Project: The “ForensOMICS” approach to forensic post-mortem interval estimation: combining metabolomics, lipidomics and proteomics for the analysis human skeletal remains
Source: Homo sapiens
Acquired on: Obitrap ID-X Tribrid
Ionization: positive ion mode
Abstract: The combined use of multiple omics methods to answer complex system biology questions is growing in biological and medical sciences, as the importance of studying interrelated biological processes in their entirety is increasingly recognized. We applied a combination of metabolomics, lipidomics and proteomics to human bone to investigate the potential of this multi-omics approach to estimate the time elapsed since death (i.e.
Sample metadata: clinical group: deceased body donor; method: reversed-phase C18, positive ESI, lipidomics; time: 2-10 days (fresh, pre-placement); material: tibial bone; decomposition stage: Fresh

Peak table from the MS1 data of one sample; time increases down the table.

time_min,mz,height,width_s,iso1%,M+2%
12.87,975.7590,1.0e6,8,-,-
12.87,967.6638,9.7e5,10,-,-
12.87,863.5381,9.6e5,7,116,-
12.87,881.1143,8.9e5,4,-,-
12.87,596.5097,7.7e5,5,-,-
12.87,578.5234,7.1e5,6,-,-
12.87,552.4836,7.0e5,3,-,-
12.87,685.5651,6.8e5,10,-,-
12.87,776.5740,5.4e5,13,-,-
12.88,877.7041,1.6e6,5,-,-
12.88,877.6689,1.3e6,12,-,-
12.88,754.4757,7.5e5,6,-,-
12.89,856.7445,2.3e6,8,32,-
12.89,946.1524,1.3e6,12,-,-
12.89,945.8653,1.2e6,8,-,-
12.89,797.4976,1.1e6,7,70,-
12.89,950.7467,8.7e5,4,-,-
12.89,869.4913,7.1e5,5,-,-
12.89,910.7821,6.6e5,11,-,-
12.89,865.5965,2.2e6,7,-,-
12.89,577.5198,2.1e6,5,-,-
12.89,819.5106,1.2e6,12,73,-
12.89,729.5918,1.1e6,10,-,-
12.89,859.1027,1.0e6,9,-,-
12.89,909.6206,1.0e6,6,-,-
12.89,1126.8295,9.8e5,10,-,-
12.89,841.5239,9.7e5,12,64,-
12.89,888.6125,9.2e5,10,-,-
12.89,688.4360,8.4e5,6,-,-
12.89,968.6662,7.9e5,9,-,-
12.89,931.6333,7.6e5,7,-,-
12.89,601.4698,7.5e5,10,-,-
12.89,994.7510,7.3e5,9,-,-
12.89,672.5262,6.7e5,13,-,-
12.89,953.6501,6.3e5,6,-,-
12.89,703.5376,5.7e5,15,-,-
12.90,876.4771,5.5e5,5,-,-
12.91,845.0892,5.4e5,8,-,-
12.92,854.7992,6.8e5,8,-,-
12.96,923.7446,8.9e5,6,-,-
12.97,897.7307,8.7e5,6,-,-
12.98,956.8631,1.2e6,10,72,-
12.98,874.7859,1.6e6,3,-,-
12.98,933.7891,6.6e5,11,67,-
12.98,924.7492,6.0e5,4,-,-
13.05,858.7904,5.3e5,5,51,-
13.07,642.4464,7.0e5,11,-,-
13.11,493.9854,7.6e5,9,51,-
13.12,895.7716,2.6e6,9,62,-
13.12,944.8630,1.0e6,6,-,-
13.12,680.8069,9.8e5,3,-,-
13.12,924.6414,8.8e5,3,-,-
13.12,921.7874,7.8e5,8,66,-
13.12,954.8482,6.8e5,4,83,-
13.12,863.5364,6.0e5,11,-,-
13.12,932.6390,5.7e5,5,-,-
13.12,717.5218,5.5e5,10,-,-
13.14,869.7558,1.2e6,5,63,-
13.14,625.7287,7.9e5,5,-,-
13.15,866.8077,1.1e6,5,30,-
13.15,920.8539,8.9e5,5,-,-
13.15,945.8667,8.8e5,5,-,-
13.15,897.7788,7.2e5,5,-,-
13.15,834.7903,7.1e5,7,-,-
13.15,640.4047,5.9e5,6,-,-
13.16,874.7846,1.8e6,2,57,-
13.16,900.7999,1.0e6,3,-,-
13.16,848.7687,9.0e5,4,75,-
13.17,504.3677,1.1e6,8,90,-
13.18,860.8054,7.2e5,8,62,-
13.18,469.8632,7.1e5,11,-,-
13.18,461.3644,6.6e5,9,52,-
13.18,656.7879,6.3e5,4,-,-
13.18,564.0719,6.2e5,30,-,-
13.18,510.3672,6.0e5,5,-,-
13.19,599.3798,1.4e6,2,44,-
13.19,627.1021,1.1e6,17,-,-
13.19,554.3935,9.3e5,14,-,-
13.19,909.6224,9.0e5,7,-,-
13.19,580.9316,8.0e5,2,-,-
13.19,732.4617,7.9e5,2,-,-
13.19,798.4994,6.9e5,3,-,-
13.19,932.1368,6.6e5,19,-,-
13.19,553.0211,6.3e5,16,-,-
13.19,727.5269,6.2e5,11,-,-
13.19,666.4228,6.1e5,11,-,-
13.19,608.0982,5.8e5,14,-,-
13.19,422.3847,5.8e5,6,-,-
13.19,835.7934,5.8e5,6,-,-
13.19,688.4356,5.8e5,12,-,-
13.19,550.9208,5.6e5,16,-,-
13.19,710.1575,5.5e5,4,-,-
13.19,631.4496,5.3e5,6,-,-
13.23,709.8226,6.8e5,5,-,-
13.23,484.3806,5.6e5,5,-,-
13.24,703.5371,5.9e5,11,-,-
13.25,656.4532,5.5e5,12,38,-
13.31,598.4198,7.3e5,8,-,-
13.32,776.4881,6.0e5,3,-,-
13.35,903.8193,6.0e5,6,-,-
13.36,874.7846,9.2e5,7,-,-
13.37,925.7615,1.2e6,7,68,-
13.37,956.8629,9.2e5,5,-,-
13.37,989.6780,6.8e5,6,-,-
13.38,852.8008,2.2e6,5,70,18
13.38,946.8768,8.4e5,6,66,-
13.39,931.6352,7.5e5,7,-,-
13.39,656.7878,6.8e5,6,-,-
13.39,727.9988,5.9e5,5,-,-
13.42,479.3102,7.0e5,13,-,-
13.54,665.7971,1.1e6,14,-,-
13.54,671.4629,6.4e5,17,-,-
13.55,613.0959,6.1e5,15,-,-
13.56,898.7867,1.4e6,3,-,-
13.56,930.8459,8.7e5,3,-,-
13.57,478.9756,1.0e6,4,-,-
13.57,708.5116,9.6e5,10,-,-
13.57,611.0538,7.6e5,35,-,-
13.57,727.9987,5.8e5,7,-,-
13.59,918.8482,7.9e5,6,-,-
13.60,892.8322,7.4e5,6,53,-
13.66,862.8213,9.7e5,5,63,-
13.66,836.8058,6.4e5,5,64,-
13.69,672.5272,2.6e6,3,37,-
13.69,394.3539,2.5e6,3,-,-
13.69,776.5746,2.5e6,2,-,-
13.69,568.4793,2.4e6,3,-,-
13.69,834.6158,2.3e6,3,-,-
13.69,377.3274,2.0e6,4,-,-
13.69,716.5533,1.9e6,3,-,-
13.69,540.4116,1.9e6,3,-,-
13.69,564.3598,1.8e6,3,-,-
13.69,820.6006,1.8e6,3,-,-
13.69,452.3962,1.8e6,2,-,-
13.69,552.4848,1.8e6,2,-,-
13.69,672.4911,1.7e6,4,37,-
13.69,909.6235,1.6e6,4,118,-
13.69,524.4536,1.6e6,3,-,-
13.69,584.4380,1.6e6,3,-,-
13.69,628.4645,1.6e6,3,-,-
13.69,664.4615,1.5e6,3,-,-
13.69,496.3857,1.3e6,3,-,-
13.69,760.5794,1.2e6,4,-,-
13.69,819.5115,1.2e6,5,89,-
13.69,989.6786,1.2e6,3,107,-
13.69,716.5166,1.2e6,3,47,-
13.69,380.3385,1.1e6,5,-,-
13.69,576.4137,1.1e6,3,-,-
13.69,363.3115,1.1e6,3,-,-
13.69,878.6395,1.0e6,3,-,-
13.69,452.3599,9.9e5,3,-,-
13.69,749.5397,9.9e5,11,-,-
13.69,608.3858,9.8e5,4,-,-
13.69,508.4583,9.0e5,3,-,-
13.69,480.4274,8.8e5,5,-,-
13.69,421.3543,8.7e5,3,-,-
13.69,578.7483,8.2e5,5,-,-
13.69,845.0888,8.1e5,4,-,-
13.69,371.2294,7.4e5,3,-,-
13.69,710.4494,7.3e5,9,-,-
13.69,408.3693,7.0e5,8,-,-
13.69,815.5794,6.4e5,9,-,-
13.69,797.4977,1.5e6,9,114,-
13.69,661.4884,7.7e5,5,-,-
13.70,945.6516,2.5e6,3,137,-
13.70,887.6098,2.4e6,3,96,-
13.70,651.1218,2.3e6,5,-,-
13.70,735.0235,2.2e6,4,-,-
13.70,753.4718,2.1e6,6,91,-
13.70,931.6358,2.0e6,3,77,-
13.70,837.0908,1.9e6,3,-,-
13.70,509.6993,1.8e6,4,-,-
13.70,665.9215,1.8e6,10,-,-
13.70,775.4847,1.8e6,13,101,-
13.70,967.6651,1.6e6,3,141,-
13.70,552.3523,1.5e6,9,-,-
13.70,582.0369,1.5e6,6,-,-
13.70,954.1514,1.4e6,4,-,-
13.70,1012.1929,1.4e6,3,-,-
13.70,823.0755,1.2e6,4,-,-
13.70,554.3936,1.2e6,9,-,-
13.70,727.5274,1.2e6,3,-,-
13.70,683.5000,1.2e6,4,-,-
13.70,841.5238,1.1e6,6,66,-
13.70,886.0503,1.1e6,4,-,-
13.70,793.5665,1.1e6,3,-,-
13.70,863.5371,1.1e6,5,85,-
13.70,461.3641,9.9e5,4,68,-
13.70,622.7729,9.8e5,3,-,-
13.70,666.8003,9.8e5,5,-,-
13.70,688.4355,9.4e5,3,-,-
13.70,484.3809,8.5e5,5,-,-
13.70,495.0241,7.2e5,10,-,-
13.70,640.7389,7.1e5,4,-,-
13.70,520.0459,7.0e5,5,-,-
13.70,449.9601,5.8e5,4,-,-
13.70,631.9515,5.5e5,5,-,-
13.70,582.3714,5.5e5,4,-,-
13.72,613.0956,7.0e5,6,-,-
13.72,523.6701,6.5e5,8,-,-
13.73,622.4401,1.7e6,5,-,-
13.73,504.3677,1.4e6,6,80,-
13.73,567.3621,1.2e6,4,-,-
13.73,577.3668,9.0e5,4,-,-
13.73,539.7188,8.2e5,13,-,-
13.73,625.7293,6.6e5,5,75,-
13.73,553.0213,6.5e5,4,-,-
13.73,629.4693,6.2e5,15,-,-
13.74,627.4370,1.1e6,10,-,-
13.77,907.7733,7.7e5,4,-,-
13.77,881.7570,6.7e5,3,-,-
13.79,958.8790,7.2e5,7,55,-
13.80,932.8634,2.1e6,6,81,-
13.80,877.8037,1.5e6,4,62,-
13.84,934.8755,1.1e6,6,61,-
13.84,911.8034,1.0e6,5,53,-
13.84,937.8192,5.6e5,7,-,-
13.84,880.8321,5.3e5,7,-,-
13.91,874.7849,1.7e6,3,78,-
13.91,902.8151,1.5e6,3,58,-
13.91,876.7991,1.4e6,2,65,-
13.91,900.8003,1.2e6,3,-,-
13.91,848.7693,1.1e6,3,57,-
13.98,508.9945,5.4e5,5,-,-
13.98,874.7846,1.6e6,4,-,-
13.98,876.7991,1.2e6,3,-,-
13.98,900.7999,1.1e6,2,-,-
13.98,903.8194,7.2e5,3,-,-
13.98,703.5368,5.4e5,9,-,-
14.07,681.1408,7.6e5,8,-,-
14.10,552.6865,9.1e5,3,-,-
14.23,1184.8446,1.3e6,5,-,-
14.23,819.5107,1.2e6,3,-,-
14.23,642.1119,8.2e5,8,-,-
14.23,1054.7712,5.6e5,3,-,-
14.23,661.9593,5.4e5,5,-,-
14.23,640.7394,5.4e5,4,-,-
14.30,508.6605,9.5e5,31,-,-
14.30,538.3458,5.7e5,5,-,-
14.30,671.1285,5.6e5,6,-,-
14.33,695.8168,6.8e5,6,-,-
14.33,652.1248,5.7e5,2,-,-
14.33,658.4757,5.3e5,13,-,-
14.43,946.1529,1.1e6,8,38,-
14.44,705.5138,9.1e5,3,-,-
14.44,534.7213,7.7e5,4,-,-
14.44,683.9720,6.0e5,4,-,-
14.47,879.7401,8.9e5,3,-,-
14.57,876.7980,2.5e6,3,69,-
14.57,902.8148,2.2e6,4,73,-
14.57,900.8002,2.2e6,4,-,-
14.57,848.7681,1.7e6,4,-,-
14.57,553.0209,6.0e5,13,-,-
14.57,642.4462,5.6e5,10,-,-
14.58,525.0432,6.7e5,13,-,-
14.60,493.6510,1.4e6,4,-,-
14.60,534.7209,8.3e5,4,-,-
14.60,580.9308,7.5e5,6,-,-
14.60,705.9854,5.7e5,4,54,-
14.62,881.1161,9.5e5,2,-,-
14.68,909.6227,8.7e5,3,-,-
14.68,613.0955,8.6e5,6,-,-
14.68,709.8227,6.7e5,7,-,-
14.68,772.0244,5.6e5,4,-,-
14.69,504.7024,9.2e5,5,66,-
14.77,876.7989,2.5e6,2,49,-
14.77,902.8154,2.3e6,2,55,-
14.77,900.8004,1.7e6,4,49,-
14.77,848.7687,1.4e6,2,62,-
14.77,879.7410,5.5e5,5,-,-
14.89,901.8043,1.9e6,6,-,-
14.89,878.8087,8.0e5,4,-,-
14.92,822.7535,8.5e5,4,-,-
14.92,853.7257,5.4e5,4,-,-
